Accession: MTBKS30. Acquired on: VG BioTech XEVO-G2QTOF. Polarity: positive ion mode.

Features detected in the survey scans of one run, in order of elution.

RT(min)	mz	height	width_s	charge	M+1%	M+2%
0.07	96.958	1.2e2	2	-	-	-
0.07	161.969	1.2e2	2	-	-	-
0.09	169.978	1.2e2	2	-	-	-
0.10	171.994	1.8e2	1	-	-	-
0.11	159.962	2.4e2	4	-	-	-
0.11	118.939	1.5e2	2	-	-	-
0.11	139.961	2.3e2	2	-	-	-
0.11	154.967	1.5e2	2	-	-	-
0.12	158.003	1.4e2	7	-	-	-
0.13	184.982	1.7e2	4	-	-	-
0.13	143.957	2.6e2	8	-	-	-
0.13	139.964	1.5e2	10	-	-	-
0.13	149.933	1.1e2	3	-	-	-
0.14	142.959	2.1e2	3	-	-	-
0.14	107.950	1.7e2	6	-	-	-
0.14	182.982	3.2e2	3	-	-	-
0.14	97.967	1.5e2	5	-	-	-
0.14	187.961	1.4e2	1	-	-	-
0.14	128.971	1.4e2	4	-	-	-
0.15	145.924	1.7e2	2	-	-	-
0.15	184.986	2.0e2	3	-	-	-
0.15	161.972	1.4e2	6	-	-	-
0.15	163.934	1.2e2	1	-	-	-
0.17	169.977	1.3e2	3	-	-	-
0.20	199.993	1.4e2	3	-	-	-
0.20	241.883	1.3e2	3	-	-	-
0.20	163.942	3.0e2	4	-	-	-
0.20	117.935	2.1e2	4	-	-	-
0.20	184.980	1.5e2	3	-	-	-
0.20	156.969	1.1e2	4	-	-	-
0.20	136.954	1.1e2	5	-	-	-
0.22	153.126	1.2e2	3	-	-	-
0.23	149.927	1.6e2	2	-	-	-
0.23	118.942	3.4e2	10	-	-	-
0.23	171.992	1.5e2	2	-	-	-
0.24	139.961	2.6e2	2	-	-	-
0.24	142.961	1.9e2	2	-	-	-
0.24	145.932	1.8e2	2	-	-	-
0.24	147.931	1.3e2	2	-	-	-
0.25	145.930	2.1e2	2	-	-	-
0.25	171.995	1.4e2	2	-	-	-
0.25	223.061	1.4e2	2	-	-	-
0.25	156.965	2.1e2	4	-	-	-
0.25	184.984	1.8e2	4	-	-	-
0.26	184.988	1.6e2	3	-	-	-
0.26	158.002	1.2e2	2	-	-	-
0.26	145.953	1.6e2	2	-	-	-
0.27	159.962	2.0e2	4	-	-	-
0.27	89.939	1.1e2	3	-	-	-
0.28	112.956	1.2e2	2	-	-	-
0.28	182.964	1.3e2	2	-	-	-
0.28	131.970	1.1e2	3	-	-	-
0.29	145.927	2.0e2	3	-	-	-
0.30	96.960	1.6e2	2	-	-	-
0.31	107.949	1.7e2	4	-	-	-
0.31	163.945	1.2e2	5	-	-	-
0.35	143.959	2.7e2	5	-	-	-
0.35	97.967	1.6e2	6	-	-	-
0.35	159.967	3.0e2	3	-	-	-
0.36	118.945	1.9e2	4	-	-	-
0.37	145.929	2.1e2	2	-	-	-
0.37	184.986	1.8e2	3	-	-	-
0.37	140.998	1.3e2	2	-	-	-
0.38	142.963	1.7e2	2	-	-	-
0.40	169.979	1.2e2	2	-	-	-
0.40	145.958	1.4e2	3	-	-	-
0.40	102.035	1.2e2	2	-	-	-
0.41	143.955	1.9e2	3	-	-	-
0.41	159.967	2.8e2	4	-	-	-
0.41	107.951	2.0e2	3	-	-	-
0.41	158.003	1.1e2	8	-	-	-
0.42	96.959	1.5e2	5	-	-	-
0.42	153.129	1.2e2	2	-	-	-
0.42	139.961	2.2e2	3	-	-	-
0.42	182.990	2.0e2	2	-	-	-
0.43	163.941	3.6e2	8	-	-	-
0.43	147.936	1.4e2	2	-	-	-
0.43	146.933	1.2e2	2	-	-	-
0.45	149.932	1.3e2	1	-	-	-
0.46	156.970	1.6e2	4	-	-	-
0.46	161.969	1.2e2	3	-	-	-
0.47	107.947	1.8e2	5	-	-	-
0.47	117.937	2.3e2	7	-	-	-
0.47	182.961	1.4e2	3	-	-	-
0.50	142.963	2.0e2	5	-	-	-
0.50	171.991	1.6e2	4	-	-	-
0.51	159.966	3.7e2	7	-	-	-
0.51	182.982	2.8e2	2	-	-	-
0.52	118.937	1.4e2	3	-	-	-
0.52	145.954	1.5e2	2	-	-	-
0.53	117.933	2.3e2	11	-	-	-
0.53	142.959	1.6e2	6	-	-	-
0.54	145.929	2.0e2	5	-	-	-
0.54	113.960	1.8e2	3	-	-	-
0.54	171.992	1.4e2	6	-	-	-
0.55	163.941	3.2e2	3	-	-	-
0.55	154.964	1.5e2	2	-	-	-
0.56	139.967	1.5e2	3	-	-	-
0.56	96.957	1.2e2	2	-	-	-
0.56	125.985	1.1e2	3	-	-	-
